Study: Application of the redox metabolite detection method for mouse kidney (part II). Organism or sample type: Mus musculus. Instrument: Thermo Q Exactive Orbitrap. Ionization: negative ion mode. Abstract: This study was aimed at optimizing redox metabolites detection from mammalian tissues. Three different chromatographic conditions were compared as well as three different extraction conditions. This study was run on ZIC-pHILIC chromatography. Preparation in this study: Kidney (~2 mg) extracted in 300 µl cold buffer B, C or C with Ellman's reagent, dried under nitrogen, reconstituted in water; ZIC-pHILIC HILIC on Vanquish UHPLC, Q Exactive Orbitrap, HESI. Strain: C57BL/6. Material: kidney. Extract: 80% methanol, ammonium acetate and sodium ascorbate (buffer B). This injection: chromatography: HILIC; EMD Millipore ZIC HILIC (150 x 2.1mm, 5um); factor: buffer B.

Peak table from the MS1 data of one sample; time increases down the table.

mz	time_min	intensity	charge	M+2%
401.048	5.24	2.9e5	-	-
284.998	5.24	2.1e5	-	-
219.014	5.24	1.6e5	-	-
162.023	5.24	1.5e5	-	-
112.999	5.24	1.0e5	-	-
294.135	5.24	8.7e4	-	-
238.128	5.24	8.5e4	-	-
138.941	5.24	6.5e4	-	-
146.025	5.24	6.5e4	-	-
327.181	5.24	5.6e4	-	-
74.991	5.24	5.2e4	-	-
266.151	5.24	5.0e4	-	-
343.069	5.26	2.5e5	-	-
88.004	5.26	2.4e5	-	-
337.016	5.26	1.9e5	1	-
288.986	5.26	1.7e5	-	-
185.155	5.26	1.1e5	-	-
115.021	5.26	9.8e4	-	-
96.009	5.26	8.8e4	-	-
222.002	5.26	8.7e4	-	-
127.076	5.26	7.9e4	-	-
352.990	5.26	7.4e4	-	-
143.035	5.26	7.0e4	-	-
254.221	5.26	6.9e4	-	-
336.059	5.26	6.2e4	-	-
309.026	5.26	6.1e4	-	-
225.186	5.26	5.8e4	-	-
231.014	5.26	5.1e4	-	-
416.941	5.26	5.1e4	-	-
221.012	5.26	5.0e4	-	-
221.155	5.28	5.8e4	-	-
360.072	5.29	2.2e5	1	-
302.970	5.29	1.3e5	-	-
132.929	5.29	1.2e5	-	-
794.559	5.29	1.0e5	-	-
223.028	5.29	6.8e4	-	-
225.149	5.29	6.2e4	-	-
242.221	5.29	6.2e4	-	-
221.182	5.29	6.0e4	-	-
230.981	5.29	5.8e4	-	-
250.153	5.29	5.4e4	-	-
283.256	5.29	5.4e4	-	-
346.042	5.29	5.3e4	-	-
392.981	5.29	5.1e4	-	-
423.030	5.29	4.8e4	-	-
234.872	5.29	4.7e4	-	-
356.975	5.30	5.0e4	-	-
687.148	5.31	1.1e5	-	-
332.992	5.31	7.5e4	-	-
262.977	5.31	6.8e4	-	-
377.008	5.31	6.6e4	-	-
330.999	5.31	4.9e4	-	-
269.125	5.31	4.9e4	-	-
258.921	5.33	2.0e5	-	-
136.028	5.33	1.7e5	-	-
223.964	5.33	1.6e5	-	-
172.987	5.33	1.3e5	-	-
270.975	5.33	1.1e5	-	-
161.009	5.33	1.0e5	-	-
241.144	5.33	9.5e4	-	-
182.989	5.33	9.3e4	-	-
392.047	5.33	6.7e4	-	-
170.028	5.33	6.3e4	-	-
257.925	5.33	6.1e4	-	-
292.192	5.33	5.0e4	-	-
116.928	5.33	4.7e4	-	-
236.998	5.36	1.5e5	-	-
96.985	5.36	1.1e5	-	-
235.082	5.36	9.6e4	-	-
138.020	5.36	9.1e4	-	-
766.544	5.36	8.8e4	-	-
146.046	5.36	8.7e4	-	-
172.142	5.36	7.9e4	-	-
207.139	5.36	7.3e4	-	-
72.970	5.36	5.8e4	-	-
267.160	5.36	5.3e4	-	-
122.025	5.36	5.0e4	-	-
324.074	5.36	4.7e4	-	-
172.025	5.38	8.8e4	-	-
125.024	5.38	5.7e4	-	-
221.182	5.38	5.6e4	-	-
229.035	5.38	5.0e4	-	-
686.145	5.40	3.5e5	-	-
194.046	5.41	3.0e5	-	-
146.966	5.41	2.8e5	-	-
117.056	5.41	8.7e4	-	-
320.896	5.41	8.3e4	-	-
137.024	5.41	6.9e4	-	-
100.961	5.41	5.4e4	-	-
194.869	5.41	5.1e4	-	-
152.002	5.43	2.0e5	-	-
235.954	5.43	1.5e5	-	-
278.951	5.43	6.8e4	-	-
174.023	5.43	5.3e4	-	-
169.123	5.46	5.4e4	-	-
99.008	5.48	7.1e4	-	-
103.015	5.51	3.3e5	-	-
141.092	5.51	6.7e4	-	-
232.925	5.51	6.0e4	-	-
315.056	5.51	5.3e4	-	-
194.940	5.51	5.1e4	-	-
297.917	5.51	4.8e4	-	-
228.932	5.53	2.0e5	-	-
204.913	5.53	1.6e5	-	-
220.936	5.53	5.8e4	-	-
334.896	5.53	5.1e4	1	-
240.871	5.53	4.8e4	-	-
253.038	5.56	1.3e5	-	-
206.950	5.56	1.2e5	-	-
300.036	5.56	1.0e5	-	-
138.942	5.56	8.7e4	-	-
244.906	5.56	7.5e4	-	-
159.030	5.56	6.7e4	-	-
184.968	5.56	6.2e4	-	-
387.151	5.56	5.9e4	-	-
199.134	5.56	4.7e4	-	-
188.939	5.58	2.5e5	-	-
113.024	5.58	1.6e5	-	-
147.947	5.58	8.7e4	-	-
98.025	5.58	8.0e4	-	-
256.067	5.58	7.6e4	-	-
162.960	5.58	7.0e4	-	-
347.062	5.58	7.0e4	-	-
149.995	5.58	6.7e4	-	-
375.023	5.58	6.1e4	-	-
159.066	5.58	5.8e4	-	-
319.028	5.58	5.3e4	-	-
294.904	5.58	4.8e4	-	-
215.054	5.61	1.2e5	-	-
195.076	5.61	9.8e4	-	-
156.943	5.61	7.7e4	-	-
255.046	5.61	6.5e4	-	-
324.166	5.61	6.0e4	-	-
229.048	5.63	6.5e4	-	-
155.002	5.63	2.7e5	-	-
166.957	5.63	5.6e4	-	-
161.046	5.66	2.1e5	-	-
233.030	5.66	2.1e5	1	-
142.998	5.66	1.3e5	-	-
354.141	5.66	1.1e5	-	-
125.900	5.66	8.3e4	-	-
114.020	5.66	6.8e4	-	-
283.057	5.66	6.2e4	-	-
153.992	5.66	5.1e4	-	-
203.020	5.68	1.6e5	-	-
343.113	5.68	6.0e4	-	-
187.098	5.68	5.7e4	-	-
116.035	5.71	2.7e5	-	-
142.051	5.73	3.1e5	-	-
395.020	5.73	1.1e5	1	-
146.028	5.73	8.6e4	-	-
245.039	5.73	6.8e4	-	-
128.030	5.73	6.4e4	-	-
255.981	5.73	6.1e4	-	-
360.888	5.73	5.1e4	-	-
191.108	5.73	4.9e4	-	-
322.115	5.73	4.7e4	-	-
88.988	5.73	4.7e4	-	-
155.010	5.76	1.4e5	-	-
334.027	5.76	1.4e5	1	-
217.083	5.76	1.3e5	-	-
176.039	5.76	1.3e5	-	-
260.041	5.76	9.7e4	-	-
196.073	5.76	8.9e4	-	-
311.086	5.76	7.4e4	-	-
344.035	5.76	6.0e4	-	-
170.997	5.76	5.6e4	-	-
134.048	5.76	5.2e4	-	-
262.058	5.76	5.0e4	-	-
128.018	5.76	4.8e4	-	-
142.999	5.78	2.9e5	1	-
169.087	5.78	9.6e4	-	-
243.014	5.78	5.6e4	-	-
74.025	5.78	5.5e4	-	-
303.000	5.78	4.9e4	-	-
129.032	5.78	4.7e4	-	-
150.017	5.81	2.7e5	-	-
330.069	5.81	1.9e5	-	-
137.024	5.81	9.5e4	-	-
147.066	5.81	7.9e4	-	-
213.013	5.81	7.6e4	-	-
99.045	5.81	5.5e4	-	-
149.046	5.81	5.3e4	-	-
125.061	5.81	4.9e4	-	-
329.048	5.83	3.0e5	1	-
232.046	5.83	6.6e4	-	-
135.026	5.83	6.5e4	-	-
74.991	5.83	6.3e4	-	-
307.066	5.83	6.1e4	-	-
160.949	5.83	5.6e4	-	-
174.955	5.83	5.5e4	-	-
168.028	5.83	5.0e4	-	-
302.001	5.85	2.4e5	-	-
190.010	5.86	1.1e5	-	-
418.098	5.86	9.6e4	1	-
134.049	5.86	8.7e4	-	-
279.060	5.86	8.3e4	-	-
250.057	5.86	7.9e4	-	-
72.993	5.86	7.7e4	-	-
579.119	5.86	6.6e4	1	-
